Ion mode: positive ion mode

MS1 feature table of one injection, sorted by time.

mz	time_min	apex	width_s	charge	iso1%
664.619	16.05	3.7e1	4	-	-
223.989	16.05	3.1e1	5	-	-
647.578	16.05	2.8e1	4	-	-
690.642	16.05	2.6e1	6	-	-
902.465	16.05	2.3e1	3	-	-
677.614	16.05	2.0e1	3	-	-
706.674	16.05	1.7e1	5	-	-
604.541	16.06	6.8e1	29	-	-
622.578	16.06	6.4e1	16	-	-
676.633	16.06	3.8e1	11	-	-
186.978	16.06	3.4e1	4	-	-
547.462	16.06	2.5e1	5	-	-
552.513	16.07	7.2e1	14	1	55
634.581	16.07	6.0e1	15	-	-
632.572	16.07	5.7e1	14	-	-
630.561	16.07	4.2e1	4	-	-
688.612	16.07	3.3e1	3	-	-
686.604	16.07	3.2e1	7	-	-
583.549	16.07	2.6e1	3	-	-
811.438	16.08	7.6e1	4	-	-
536.482	16.08	5.3e1	15	-	-
634.571	16.08	4.8e1	3	-	-
651.607	16.08	2.3e1	4	-	-
523.474	16.08	2.1e1	8	-	-
698.616	16.08	1.7e1	6	-	-
756.490	16.08	1.4e1	5	-	-
596.574	16.08	5.4e1	14	-	-
812.429	16.08	3.6e1	4	-	-
508.457	16.08	3.5e1	5	-	-
600.516	16.08	3.0e1	5	-	-
539.508	16.08	2.7e1	5	-	-
383.263	16.08	2.2e1	4	-	-
677.643	16.08	1.8e1	4	-	-
581.544	16.09	3.6e1	10	-	-
649.606	16.09	3.1e1	6	-	-
229.134	16.09	2.9e1	4	-	-
704.661	16.09	1.9e1	6	-	-
113.968	16.09	1.8e1	4	-	-
618.552	16.10	5.8e1	10	-	-
574.507	16.10	4.7e1	5	-	-
644.577	16.10	3.9e1	3	-	-
614.525	16.10	3.4e1	10	-	-
555.521	16.10	2.8e1	8	-	-
514.501	16.10	2.7e1	8	-	-
243.877	16.10	2.1e1	7	-	-
612.597	16.10	2.1e1	4	-	-
136.028	16.10	1.5e1	4	-	-
636.601	16.11	5.1e1	7	-	-
441.290	16.11	4.2e1	5	-	-
617.379	16.11	4.0e1	8	-	-
510.467	16.11	3.9e1	5	-	-
565.520	16.11	3.4e1	6	-	-
782.529	16.11	1.8e1	4	-	-
568.541	16.12	6.2e1	30	-	-
579.528	16.12	3.8e1	7	-	-
572.472	16.12	2.5e1	3	-	-
112.519	16.12	2.2e1	4	-	-
103.962	16.12	1.8e1	8	-	-
480.431	16.12	1.7e1	3	-	-
470.442	16.12	1.4e1	6	-	-
662.610	16.13	5.3e1	23	-	-
658.597	16.13	3.2e1	3	-	-
518.422	16.13	2.0e1	4	-	-
496.456	16.13	3.4e1	12	-	-
611.573	16.13	2.6e1	5	-	-
684.590	16.13	2.0e1	8	-	-
521.457	16.13	1.9e1	4	-	-
565.514	16.14	3.8e1	10	-	-
606.356	16.14	3.1e1	5	-	-
508.446	16.14	2.9e1	3	-	-
528.521	16.14	2.1e1	8	-	-
100.019	16.14	1.5e1	6	-	-
677.611	16.14	1.5e1	5	-	-
691.634	16.14	1.4e1	5	-	-
457.276	16.14	1.3e1	2	-	-
692.693	16.14	1.3e1	4	-	-
615.364	16.15	3.5e1	5	-	-
605.534	16.15	3.5e1	6	-	-
663.618	16.15	3.1e1	17	-	-
645.564	16.15	2.8e1	7	-	-
158.963	16.15	2.8e1	7	-	-
427.271	16.15	2.8e1	5	-	-
537.488	16.15	2.8e1	4	-	-
113.022	16.15	2.3e1	8	-	-
544.453	16.15	1.9e1	5	-	-
604.372	16.15	1.6e1	4	-	-
706.661	16.15	1.5e1	6	-	-
675.637	16.15	1.4e1	6	-	-
567.535	16.16	4.4e1	5	-	-
273.156	16.16	3.1e1	3	-	-
661.588	16.16	2.5e1	7	-	-
484.456	16.16	2.0e1	4	-	-
582.562	16.17	6.5e1	16	-	-
610.577	16.17	4.8e1	8	-	-
664.615	16.17	4.4e1	3	-	-
621.562	16.17	4.3e1	6	-	-
522.468	16.17	4.2e1	6	-	-
628.543	16.17	3.9e1	13	-	-
644.558	16.17	3.8e1	8	-	-
563.495	16.17	2.9e1	14	-	-
